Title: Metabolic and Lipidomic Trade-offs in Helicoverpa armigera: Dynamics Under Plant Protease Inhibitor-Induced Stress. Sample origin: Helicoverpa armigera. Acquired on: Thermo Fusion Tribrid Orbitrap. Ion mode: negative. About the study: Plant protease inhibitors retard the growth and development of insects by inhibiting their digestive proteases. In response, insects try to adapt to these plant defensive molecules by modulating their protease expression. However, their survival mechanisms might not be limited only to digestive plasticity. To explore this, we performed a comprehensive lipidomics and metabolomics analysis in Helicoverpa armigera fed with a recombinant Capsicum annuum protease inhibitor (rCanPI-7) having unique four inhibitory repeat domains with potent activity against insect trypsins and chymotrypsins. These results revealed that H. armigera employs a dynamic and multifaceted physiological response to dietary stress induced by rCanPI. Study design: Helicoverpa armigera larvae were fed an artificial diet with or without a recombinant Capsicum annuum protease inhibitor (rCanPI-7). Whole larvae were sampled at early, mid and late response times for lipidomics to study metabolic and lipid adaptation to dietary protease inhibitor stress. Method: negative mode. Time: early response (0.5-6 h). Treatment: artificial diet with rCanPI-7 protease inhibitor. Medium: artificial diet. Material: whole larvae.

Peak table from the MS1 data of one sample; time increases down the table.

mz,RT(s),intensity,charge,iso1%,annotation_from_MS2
383.2914,190,3.8e6,1,24,C21H39N2O4-
451.2788,190,3.0e5,-,-,
519.2662,190,1.4e5,-,-,
1155.6825,197,1.4e5,-,-,
566.3477,200,3.0e7,1,30,C26H52NO7P [M+HCOO]-
478.2946,200,2.3e7,1,25,
452.2786,200,9.6e5,1,25,
634.3340,200,9.1e5,1,30,C28H54NNaO11P-
1087.6951,200,6.8e5,1,59,
999.6428,200,6.7e5,1,52,
506.3254,200,2.4e5,1,21,
556.3185,200,1.6e5,1,30,C26H52ClNO7P-
1067.6302,200,1.4e5,1,64,
1061.6797,200,1.1e5,1,52,
973.6276,200,1.1e5,1,60,
957.5960,202,2.1e5,1,49,C46H91N2O14P2-
478.2790,202,1.5e5,1,18,
478.3151,204,1.1e5,1,14,
546.2816,206,5.9e5,1,26,
336.2545,207,1.7e5,1,21,
470.3489,209,1.3e5,1,30,
477.2962,213,2.1e5,-,-,
409.3071,214,4.8e6,1,25,C23H41N2O4-
592.3620,223,2.4e5,1,34,LPC 20:2; C28H54NO7P [M+HCOO]-
702.3215,224,3.2e5,1,31,
614.2688,224,2.1e5,1,28,
770.3088,226,1.2e5,1,33,
368.2803,228,9.5e4,1,22,C21H38NO4-
395.2437,230,1.2e5,1,25,
682.2563,230,1.1e5,1,27,
554.3461,232,3.1e5,1,28,
269.2121,233,3.0e5,1,16,C16H29O3-
447.0916,235,2.1e5,1,12,
495.2418,235,1.2e5,1,26,
563.3435,242,1.9e5,1,31,
529.2803,246,1.3e5,1,31,
485.2822,260,8.6e5,1,32,
389.2461,260,5.0e5,1,23,
399.2748,261,4.9e5,1,25,
377.1422,282,1.0e5,1,11,
277.2171,282,9.7e4,1,19,
653.4059,286,3.9e5,1,42,
621.3276,286,3.4e5,1,36,
568.3620,290,1.0e6,1,30,
636.3496,290,1.1e5,1,31,
271.2278,293,6.6e5,1,18,C16H31O3-
769.4146,293,2.8e5,1,47,C41H60F3O10-
815.4045,297,3.9e5,1,56,
701.4274,298,4.5e6,1,43,C40H61O10-
655.4217,298,1.8e6,1,42,C39H59O8-
691.3988,298,1.5e6,1,43,
681.2966,298,3.9e5,1,39,
718.4172,298,3.9e5,1,44,
795.2737,298,2.5e5,1,44,
783.3341,298,1.5e5,1,45,
740.4384,298,1.0e5,1,40,
327.1267,300,4.0e5,1,7,
411.3227,300,1.0e5,1,26,
472.3643,300,1.0e5,1,29,
449.3119,302,2.0e5,1,26,
554.3280,302,1.4e5,1,38,
378.3011,304,2.4e5,1,23,
378.9180,304,1.8e5,-,-,
497.2576,306,3.5e5,1,26,C26H41O7S-
568.3617,313,8.6e5,1,30,
480.3092,313,8.3e5,1,26,
623.3798,316,6.2e5,1,35,
613.3510,316,1.1e5,1,34,
297.2432,318,3.8e5,1,19,C18H33O3-
426.3011,318,1.7e5,1,27,
585.3577,322,8.4e5,1,33,
575.3288,322,4.5e5,1,32,
699.3350,322,2.4e5,1,39,
602.3479,322,1.0e5,1,31,
539.3521,322,9.9e4,1,32,C29H51N2O5S-
514.8928,332,1.5e5,1,10,
582.8804,332,1.2e5,1,12,
463.2886,332,1.1e5,1,25,
375.2749,336,1.9e5,1,20,
656.8849,338,1.4e5,1,12,
401.2905,339,6.7e5,1,24,
392.3167,341,5.2e5,1,26,
597.3279,341,1.3e5,1,31,
513.3582,343,7.2e5,1,34,C32H49O5-
581.3459,343,1.1e5,1,36,
391.2619,348,1.4e6,1,22,
635.5254,350,2.6e5,1,46,
621.4370,350,2.2e5,1,41,C36H61O8-
452.9224,352,5.7e5,1,8,
316.9475,352,5.0e5,-,-,
384.9350,352,5.0e5,1,7,
248.9603,352,2.8e5,1,5,
446.9055,352,1.6e5,1,9,
424.1556,352,1.5e5,1,21,
279.2328,354,2.1e6,1,19,
379.1579,354,7.5e5,1,16,
293.1757,354,6.6e5,1,19,C17H25O4-
520.9098,354,3.7e5,1,10,
325.2381,354,9.5e4,1,20,C19H33O4-
605.4421,355,2.2e5,1,40,C36H61O7-
464.3142,357,4.5e5,1,24,C23H47NO6P-
623.3433,357,2.7e5,1,35,
310.9307,357,9.3e4,-,-,
658.3905,359,1.4e5,1,48,
299.2588,361,1.3e5,1,17,
466.3298,366,1.5e5,1,25,
509.3301,375,1.8e5,1,33,
561.3575,383,1.6e5,1,29,C28H53N2O7S-
374.9061,383,1.0e5,-,-,
499.2731,387,1.0e6,1,30,C26H43O7S-
306.9188,387,9.5e4,-,-,
510.8809,392,1.2e5,1,11,
525.2887,392,1.1e5,1,37,
588.8973,396,2.7e5,-,-,
701.3505,396,1.9e5,1,42,
587.3732,397,5.0e5,1,31,
577.3444,397,3.4e5,1,36,
604.3634,397,9.5e4,1,31,
442.8935,399,1.3e5,-,-,
578.8685,399,1.1e5,1,11,
589.4470,403,1.7e5,1,41,
465.3040,406,2.4e6,1,30,
533.2914,406,2.7e5,1,27,
601.2790,406,1.1e5,1,34,
477.3429,412,2.1e5,1,28,
299.2588,412,1.4e5,1,20,C18H35O3-
467.3120,412,1.3e5,1,24,
355.1579,413,6.0e5,1,2,
491.3197,413,4.6e5,1,30,
394.3322,413,2.5e5,1,24,C24H44NO3-
610.3902,413,1.6e5,1,42,
921.4894,415,2.4e5,1,51,
255.2327,415,2.2e5,1,19,
583.4002,415,2.1e5,1,40,
701.5108,415,1.3e5,1,43,
459.3477,420,1.4e5,1,31,
513.2887,428,9.8e4,1,27,
281.2483,429,8.2e5,1,20,
293.1756,429,5.7e5,1,19,C17H25O4-
381.1735,429,5.5e5,1,15,
662.4217,429,1.1e5,1,44,
479.3196,435,2.0e6,1,31,
615.2945,435,1.3e5,1,30,
393.2774,436,4.2e5,1,26,
547.3071,436,2.4e5,1,33,
639.5567,436,1.0e5,1,49,
403.3060,440,2.2e5,1,25,
1034.6749,440,1.9e5,1,60,
491.3196,444,4.5e5,1,29,
701.5106,450,2.4e5,1,46,C41H69N2O7-
492.3475,461,1.2e5,-,-,C25H51NO6P-
945.4873,461,1.1e5,1,49,C45H80NaO15P2-
493.3361,464,9.7e6,1,32,
527.3048,464,3.6e6,1,30,C28H47O7S-
561.3230,464,1.0e6,1,34,
629.3106,464,4.7e5,1,36,
697.2980,464,2.9e5,1,35,
765.2855,464,1.8e5,1,36,
597.3797,464,1.3e5,1,37,
551.2943,464,9.6e4,1,30,
581.3847,466,1.3e5,1,36,
423.3268,468,1.5e6,1,32,
833.2730,470,9.8e4,1,40,
923.5052,471,6.3e5,1,49,C45H81O15P2-
842.5554,473,1.5e5,1,51,C45H81NO11P-
977.5994,477,1.5e5,1,59,
589.3892,477,1.3e5,1,29,
655.4216,477,1.0e5,1,42,
495.3503,486,1.9e5,1,30,
677.5107,498,1.8e5,1,45,
541.3202,498,1.2e5,1,28,
703.5264,502,3.4e5,1,43,
510.8810,503,1.1e5,-,-,
327.2902,503,1.1e5,1,23,C20H39O3-
442.8937,505,1.1e5,-,-,
591.4628,509,7.1e5,1,40,C36H63O6-
293.1757,511,5.6e5,1,19,C17H25O4-
383.1893,511,4.7e5,1,17,
913.5833,511,4.6e5,1,66,
248.9603,511,2.3e5,-,-,
283.2641,511,2.1e5,1,20,
739.5366,511,1.8e5,1,44,C42H75O10-
712.5005,511,9.8e4,1,39,
452.9225,512,4.9e5,1,9,
384.9350,512,4.4e5,1,6,
316.9476,512,4.2e5,1,5,
520.9099,512,3.7e5,1,9,
679.5267,512,2.4e5,1,47,C39H71N2O7-
685.4815,512,2.2e5,1,42,
961.6044,518,3.2e6,1,65,
951.5764,518,1.8e6,1,62,
915.5980,518,5.3e5,1,61,
705.5423,518,5.0e5,1,46,
978.5943,518,3.3e5,1,63,
479.2240,518,3.1e5,1,22,
1029.5920,518,1.5e5,1,64,C58H84F3O12-
443.2474,519,1.9e6,1,36,
489.2529,519,7.9e5,1,30,
633.4849,519,1.6e5,1,36,C37H65N2O6-
695.5104,523,3.2e5,1,43,
855.5026,523,2.7e5,1,54,PI 36:5; C45H77O13P [M-H]-
844.5713,525,1.2e5,1,52,
842.5551,527,1.7e5,1,52,C45H81NO11P-
659.5005,527,1.5e5,1,38,C39H67N2O6-
555.3360,528,2.6e6,1,33,C30H51O7S-
656.8850,528,1.3e5,1,13,
588.8975,530,2.4e5,-,-,
623.4163,530,1.5e5,1,38,
683.5003,530,1.1e5,1,42,C41H67N2O6-
639.4112,534,4.4e5,1,36,C35H59O10-
593.4061,534,3.7e5,1,39,
629.3825,534,1.5e5,1,42,
738.5079,534,9.7e4,1,42,C41H74NO8P [M-H]-
685.5160,537,1.9e6,1,45,C41H69N2O6-
753.5033,537,2.6e5,1,51,
821.4909,537,1.6e5,1,52,
889.4782,537,1.1e5,1,49,
567.4628,543,5.8e5,1,37,C34H63O6-
661.4661,543,1.6e5,1,36,C37H66NaO8-
593.4785,545,1.3e6,1,38,C36H65O6-
654.4223,548,1.0e5,1,42,
578.8686,548,1.0e5,-,-,
637.4320,550,1.3e6,1,39,
627.4032,550,3.0e5,1,39,
705.4194,550,1.1e5,1,37,
734.4764,552,3.7e5,1,45,PE 36:6; C41H70NO8P [M-H]-
621.4370,552,3.2e5,1,37,
611.4082,552,1.3e5,1,36,
723.5416,552,1.1e5,1,45,
617.4203,554,9.5e4,1,37,
822.5288,555,3.4e5,1,49,PC 36:6; C44H76NO8P [M+HCOO]-
756.5184,555,1.4e5,1,50,
831.5026,559,6.3e5,1,50,PI 34:3; C43H77O13P [M-H]-
671.5107,559,1.4e5,1,37,
899.4900,559,9.8e4,1,52,C44H77NaO15P-
881.5182,561,1.0e5,1,58,PI 38:6; C47H79O13P [M-H]-
857.5181,564,9.7e5,1,49,PI 36:4; C45H79O13P [M-H]-
697.5259,564,3.6e5,1,48,
844.5707,564,1.4e5,1,53,
687.4971,564,1.2e5,1,50,
925.5038,564,1.2e5,1,51,
549.2197,568,9.6e4,1,33,
575.4680,570,2.5e6,1,40,C36H63O5-
717.5186,570,4.1e5,1,42,SM 32:2;O2; C37H73N2O6P [M+HCOO]-
643.4554,570,2.0e5,1,41,C37H64NaO7-
684.4609,570,1.5e5,1,36,PE 32:3; C37H68NO8P [M-H]-
711.4430,570,9.9e4,1,40,
597.3794,571,3.8e5,1,41,C36H53O7-
740.5234,573,9.9e4,1,52,C41H76NO8P [M-H]-
743.4867,575,4.0e5,1,42,PG 34:3; C40H73O10P [M-H]-
769.5023,575,3.4e5,1,46,PG 36:4; C42H75O10P [M-H]-
782.4975,575,3.0e5,1,44,PS 36:4; C42H74NO10P [M-H]-
772.5131,575,1.2e5,1,39,
355.3215,577,4.2e5,1,24,
549.4524,577,1.9e5,1,38,C34H61O5-
661.5161,579,9.3e5,1,42,
729.5037,579,1.3e5,1,45,
755.5192,580,2.6e5,-,-,
687.5317,582,1.6e6,1,46,C41H71N2O6-
583.3672,582,1.6e6,1,35,C32H55O7S-
710.4766,582,2.3e5,1,43,
595.4946,582,1.9e5,1,36,C36H67O6-
760.4923,582,1.7e5,1,49,PE 38:7; C43H72NO8P [M-H]-
823.5067,582,1.4e5,1,55,
798.5290,584,4.0e5,1,46,
848.5445,584,2.0e5,1,54,PC 38:7; C46H78NO8P [M+HCOO]-
631.4821,588,7.2e5,1,38,C34H68N2O6P-
872.4669,588,4.3e5,1,46,
940.4545,588,2.4e5,1,47,
1008.4417,588,1.2e5,1,52,
736.4931,589,8.4e6,1,45,
804.4797,589,1.1e6,1,44,C42H72NNaO10P-
573.4525,591,1.4e6,1,38,C36H61O5-
833.5176,593,1.4e6,1,47,
893.5351,593,4.7e5,-,-,
901.5058,593,1.3e5,1,51,C44H79NaO15P-
814.5168,593,1.2e5,1,47,
824.5455,597,8.3e6,1,48,PC 36:5; C44H78NO8P [M+HCOO]-
719.5346,597,1.6e6,1,42,
619.4572,597,1.7e5,1,39,C37H63O7-
894.5382,598,1.5e5,1,20,
892.5317,600,9.1e5,-,-,C46H80NNaO12P-
960.5191,600,3.0e5,1,48,
787.5213,600,1.6e5,1,43,C39H77N2NaO10P-
673.4927,602,1.8e5,1,42,
1028.5067,602,1.3e5,1,54,
698.4767,604,1.5e5,1,35,PE 33:3; C38H70NO8P [M-H]-
551.4683,606,1.3e6,1,35,C34H63O5-
883.5340,606,2.8e5,1,53,PI 38:5; C47H81O13P [M-H]-
745.5028,608,1.5e6,1,44,
686.4769,608,3.5e5,1,42,
663.5323,608,2.1e5,1,44,C39H71N2O6-
813.4907,608,1.7e5,1,45,C41H75NaO12P-
758.4983,608,1.5e5,1,41,PS 34:2; C40H74NO10P [M-H]-
731.5352,608,1.2e5,1,41,SM 33:2;O2; C38H75N2O6P [M+HCOO]-
761.5451,609,4.6e5,1,42,C39H77N2O7P [M+HCOO]-
821.5427,609,1.6e5,1,46,
577.4841,611,4.3e6,1,40,C36H65O5-
859.5343,611,2.4e6,1,49,
645.4715,611,3.1e5,1,40,C37H66NaO7-
927.5217,611,2.4e5,1,53,C46H81NaO15P-
689.5479,611,2.3e5,1,48,
369.3372,611,2.2e5,1,25,C23H45O3-
812.5453,611,2.1e5,1,43,
613.4608,611,1.1e5,1,41,C36H66ClO5-
713.4592,611,1.0e5,1,42,
771.5187,613,2.7e5,1,48,
758.5426,613,2.7e5,1,45,C41H76NO11-
786.5301,613,1.9e5,1,37,PC 33:3; C41H76NO8P [M+HCOO]-
784.5136,615,6.0e5,1,48,PS 36:3; C42H76NO10P [M-H]-
774.5294,617,1.6e6,1,45,PC 32:2; C40H76NO8P [M+HCOO]-
565.3901,617,3.6e5,1,43,
847.5345,617,2.6e5,1,50,PI 35:2; C44H81O13P [M-H]-
645.4979,617,2.6e5,1,37,
842.5167,617,2.2e5,1,49,C42H78NNaO12P-
721.5516,617,1.1e5,1,46,
910.5043,617,1.1e5,1,43,
806.4962,622,1.7e6,1,47,
738.4962,622,8.9e5,-,-,
657.4985,622,6.9e5,1,42,
780.4804,622,6.5e5,1,41,C40H72NNaO10P-
874.4832,622,2.2e5,1,49,
762.5084,622,1.6e5,1,44,PE 38:6; C43H74NO8P [M-H]-
738.5113,624,2.7e7,1,44,PE 36:4; C41H74NO8P [M-H]-
712.4943,624,9.8e6,1,42,PE 34:3; C39H72NO8P [M-H]-
826.5495,624,1.9e6,-,-,
675.5098,625,1.6e5,1,34,
739.4715,625,9.7e4,-,-,
826.5661,631,5.1e7,1,48,
800.5471,631,2.7e6,1,46,PC 34:3; C42H78NO8P [M+HCOO]-
733.5538,631,2.8e5,1,37,
835.5325,631,2.4e5,1,40,PI 34:1; C43H81O13P [M-H]-
827.5416,631,2.4e5,-,-,
827.5163,631,1.9e5,1,25,
611.3998,631,1.4e5,1,48,
689.5495,631,1.4e5,-,-,
206.6412,631,9.6e4,2,13,
549.4536,632,6.4e5,1,33,C34H61O5-
763.5623,632,2.9e5,1,37,
700.4942,632,2.5e5,1,40,PE 33:2; C38H72NO8P [M-H]-
595.4593,632,1.2e5,1,31,
745.5506,634,1.8e6,1,45,SM 34:2;O2; C39H77N2O6P [M+HCOO]-
575.4694,634,1.1e6,1,40,
826.5212,634,3.9e5,1,66,
816.5356,634,3.1e5,1,48,
621.4749,634,1.7e5,1,42,C37H65O7-
894.5490,636,2.0e6,-,-,
826.5346,636,7.1e5,-,-,
896.5553,636,3.0e5,1,23,
828.5403,636,1.1e5,-,-,
775.5628,636,1.0e5,1,53,
383.3536,640,4.6e5,1,27,C24H47O3-
553.4849,640,2.4e5,-,-,C34H65O5-
868.5332,640,1.1e5,1,49,
861.5507,641,3.4e6,1,50,PI 36:2; C45H83O13P [M-H]-
895.5522,641,1.0e6,-,-,
747.5188,641,3.9e5,1,40,PG 34:1; C40H77O10P [M-H]-
929.5385,641,1.8e5,1,50,C46H83NaO15P-
788.5461,643,7.3e5,1,47,
659.5144,645,4.6e6,1,41,
962.5364,645,2.5e5,1,53,
823.5632,645,1.7e5,1,34,
727.5017,645,1.4e5,1,51,
554.4793,647,1.3e6,1,36,
579.5005,647,6.9e5,1,37,C36H67O5-
726.5091,647,4.5e5,1,20,PE 35:3; C40H74NO8P [M-H]-
688.4931,647,2.3e5,1,39,
671.5141,647,9.3e4,1,39,
596.4901,648,9.6e5,1,42,
744.5641,648,1.7e5,-,-,C41H78NO10-
544.4508,648,1.5e5,1,37,
566.4793,648,1.0e5,1,34,C34H64NO5-
814.5618,650,5.2e5,1,47,PC 35:3; C43H80NO8P [M+HCOO]-
722.5134,650,3.4e5,1,44,
773.5347,650,2.6e5,-,-,PG 36:2; C42H79O10P [M-H]-
586.4612,650,1.2e5,1,36,
689.5248,650,1.1e5,1,34,
701.5255,652,1.7e5,1,48,
782.4965,654,2.1e6,1,43,
850.4839,654,2.7e5,1,45,
714.4775,654,2.1e5,1,50,
714.5109,656,2.8e7,1,42,
786.5303,656,9.8e5,1,48,PS 36:2; C42H78NO10P [M-H]-
714.5446,657,1.4e5,-,-,
785.5736,657,1.0e5,-,-,
740.5269,659,4.1e7,1,44,
585.3298,659,2.0e6,1,48,
631.3354,659,9.7e5,1,42,
876.4997,659,1.5e5,1,48,
714.4705,659,1.4e5,-,-,
747.5648,661,5.4e6,1,45,
808.5114,661,1.8e6,1,45,
740.4980,661,4.1e5,1,24,
786.5745,661,3.3e5,1,46,
815.5527,661,2.5e5,1,51,
661.5314,661,2.3e5,1,38,
556.4957,661,2.1e5,1,47,C33H66NO5-
777.5777,661,1.6e5,1,54,
741.4870,661,1.0e5,1,39,
776.5460,663,8.8e5,1,49,
